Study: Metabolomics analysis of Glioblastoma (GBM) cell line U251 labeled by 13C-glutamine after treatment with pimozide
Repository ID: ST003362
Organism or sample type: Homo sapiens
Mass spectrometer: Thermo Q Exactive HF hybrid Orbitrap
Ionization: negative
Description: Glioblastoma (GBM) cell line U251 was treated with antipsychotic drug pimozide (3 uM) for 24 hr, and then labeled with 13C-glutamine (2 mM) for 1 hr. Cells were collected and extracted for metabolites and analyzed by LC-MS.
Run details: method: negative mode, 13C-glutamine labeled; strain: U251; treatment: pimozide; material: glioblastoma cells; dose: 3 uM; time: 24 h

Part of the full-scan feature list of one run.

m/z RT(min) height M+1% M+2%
366.057 1.34 2.5e5 - -
327.943 1.34 1.9e5 - -
270.845 1.35 8.3e5 - -
330.801 1.35 6.1e5 - -
234.869 1.35 3.7e5 - -
290.958 1.35 2.4e5 - -
168.858 1.35 2.2e5 - -
146.939 1.35 2.1e5 - -
286.861 1.35 1.8e5 - -
328.803 1.35 5.0e5 - -
200.805 1.35 4.3e5 - -
205.840 1.35 1.4e6 - -
284.774 1.35 7.1e5 - -
272.794 1.35 6.0e5 - -
125.873 1.35 4.4e5 - -
265.995 1.35 3.5e5 - -
388.759 1.35 2.6e5 - -
173.045 1.35 2.3e5 - -
179.841 1.35 2.3e5 - -
136.910 1.35 2.1e5 - -
236.866 1.35 2.1e5 - -
346.775 1.35 1.9e5 - -
207.836 1.35 1.3e6 - -
208.845 1.35 1.2e6 - -
225.986 1.35 5.0e5 - -
384.718 1.35 3.3e5 - -
274.886 1.35 2.9e5 - -
226.816 1.35 2.5e5 - -
159.860 1.35 2.3e5 - -
390.756 1.35 1.9e5 - -
187.861 1.35 1.8e5 - -
288.769 1.35 1.8e5 - -
210.842 1.35 1.6e6 - -
272.842 1.35 8.5e5 - -
212.839 1.35 7.3e5 - -
209.834 1.35 5.0e5 - -
324.762 1.35 4.5e5 - -
386.714 1.35 3.4e5 - -
325.947 1.35 2.8e5 - -
342.733 1.35 2.7e5 - -
160.915 1.35 2.4e5 - -
258.005 1.35 2.3e5 - -
289.969 1.35 2.1e5 - -
344.730 1.35 1.9e5 - -
388.712 1.35 1.9e5 - -
181.837 1.35 1.8e5 - -
280.826 1.35 1.8e5 - -
328.756 1.36 7.2e5 - -
225.061 1.36 5.7e5 - -
286.771 1.36 5.4e5 - -
278.829 1.36 3.4e5 - -
218.874 1.36 3.0e5 - -
138.915 1.36 2.0e5 - -
214.836 1.36 2.0e5 - -
442.676 1.36 1.9e5 - -
220.871 1.36 3.3e5 - -
119.947 1.36 3.1e5 - -
276.832 1.36 2.5e5 - -
157.863 1.36 3.2e5 - -
238.931 1.36 2.0e5 - -
83.025 1.36 1.9e5 - -
127.001 1.36 2.8e5 - -
219.999 1.36 2.2e5 - -
164.957 1.37 7.2e5 - -
170.944 1.37 3.1e5 - -
228.903 1.37 2.4e5 - -
562.904 1.37 2.7e5 - -
508.924 1.37 2.0e5 - -
465.981 1.38 5.2e5 - -
247.093 1.38 5.2e5 - -
172.831 1.38 3.6e5 - -
475.124 1.38 2.7e5 - -
145.014 1.38 2.6e5 - -
168.836 1.38 2.6e5 - -
252.110 1.38 2.1e5 - -
222.044 1.38 2.1e5 - -
169.834 1.38 1.8e5 - -
135.030 1.38 1.6e6 - -
152.986 1.38 1.0e6 - -
198.017 1.38 9.8e5 7 34
149.046 1.38 7.2e5 - -
503.959 1.38 6.4e5 - -
170.833 1.38 4.4e5 - -
515.963 1.38 4.1e5 - -
578.012 1.38 2.7e5 - -
659.041 1.38 2.3e5 - -
230.007 1.38 2.1e5 - -
237.061 1.38 1.5e6 9 -
402.994 1.38 1.5e6 - -
256.059 1.38 1.3e6 11 32
338.988 1.38 1.3e6 6 -
335.050 1.38 1.1e6 14 61
147.030 1.38 9.3e5 - -
261.072 1.38 7.4e5 8 -
177.033 1.38 7.4e5 - -
233.025 1.38 5.4e5 - -
538.438 1.38 3.4e5 - -
129.019 1.38 3.3e5 - -
287.052 1.38 3.0e5 - -
165.040 1.38 2.9e5 - -
207.014 1.38 2.8e5 - -
264.951 1.38 2.6e5 - -
235.022 1.38 2.0e5 - -
524.443 1.38 1.8e5 - -
263.097 1.38 1.5e6 15 -
516.457 1.38 1.2e6 - -
527.447 1.38 7.8e5 - -
647.929 1.38 7.4e5 - -
344.075 1.38 6.0e5 - -
520.930 1.38 5.4e5 48 -
660.023 1.38 5.0e5 - -
516.964 1.38 3.4e5 - -
252.054 1.38 3.4e5 - -
168.981 1.38 3.2e5 - -
536.458 1.38 3.1e5 - -
418.112 1.38 3.0e5 - -
671.015 1.38 2.7e5 - -
526.924 1.38 2.0e5 - -
480.140 1.38 1.8e5 - -
217.083 1.39 1.6e6 10 -
485.971 1.39 6.8e5 - -
770.093 1.39 5.6e5 34 -
136.991 1.39 4.9e5 - -
243.062 1.39 2.1e5 - -
222.099 1.39 2.0e5 - -
233.077 1.39 9.7e5 - -
168.991 1.39 8.0e5 - -
487.978 1.39 5.4e5 - -
511.005 1.39 4.7e5 - -
291.083 1.39 4.1e5 - -
595.886 1.39 3.8e5 - -
603.965 1.39 3.0e5 - -
605.912 1.39 2.1e5 - -
595.954 1.39 2.0e5 - -
275.017 1.39 1.0e6 - -
88.988 1.39 9.3e5 - -
781.465 1.39 4.4e5 - -
279.450 1.39 3.4e5 - -
509.416 1.39 3.1e5 - -
593.504 1.39 2.1e5 - -
533.450 1.39 3.0e5 69 -
149.987 1.39 2.7e5 - -
346.072 1.39 2.2e5 - -
545.941 1.39 2.1e5 - -
532.947 1.39 1.0e6 20 -
544.441 1.39 3.0e5 - -
521.981 1.39 2.6e5 - -
240.037 1.39 2.2e5 - -
531.922 1.39 2.1e5 - -
803.449 1.40 6.0e5 19 -
166.975 1.40 1.4e6 - -
579.024 1.40 4.0e5 - -
176.936 1.40 3.4e5 - -
547.449 1.40 2.8e5 77 -
193.036 1.40 2.6e5 - -
803.950 1.40 2.5e5 - -
781.969 1.40 2.2e5 - -
229.012 1.40 2.0e5 - -
558.439 1.40 1.8e5 72 -
625.946 1.40 1.4e6 15 -
539.461 1.40 1.3e6 35 -
535.956 1.40 1.2e6 18 -
546.947 1.40 9.6e5 23 -
565.046 1.40 7.4e5 - -
299.037 1.40 5.8e5 - -
550.452 1.40 5.4e5 83 -
386.033 1.40 5.4e5 - -
508.994 1.40 4.7e5 16 -
447.063 1.40 4.4e5 16 -
253.049 1.40 4.0e5 - -
391.050 1.40 3.8e5 - -
212.023 1.40 3.6e5 - -
452.079 1.40 2.9e5 - -
595.948 1.40 2.8e5 - -
608.912 1.40 2.6e5 - -
588.450 1.40 2.1e5 - -
529.473 1.40 1.9e5 - -
606.923 1.40 1.9e5 - -
597.880 1.40 1.8e5 - -
430.097 1.40 1.3e6 12 -
529.974 1.40 9.6e5 18 -
792.458 1.40 6.2e5 - -
557.939 1.40 5.6e5 23 -
543.435 1.40 5.2e5 - -
426.021 1.40 3.9e5 - -
179.056 1.40 3.6e5 - -
814.443 1.40 2.9e5 - -
451.122 1.40 2.8e5 - -
152.996 1.40 2.7e5 - -
792.961 1.40 2.1e5 - -
617.866 1.40 1.8e5 - -
554.931 1.41 5.3e5 - -
576.960 1.41 3.7e5 - -
259.022 1.41 1.9e5 - -
532.444 1.41 8.0e5 - -
578.931 1.41 6.2e5 - -
598.940 1.41 5.0e5 - -
603.905 1.41 2.3e5 - -
134.047 1.41 1.1e6 - -
168.024 1.41 2.5e5 - -
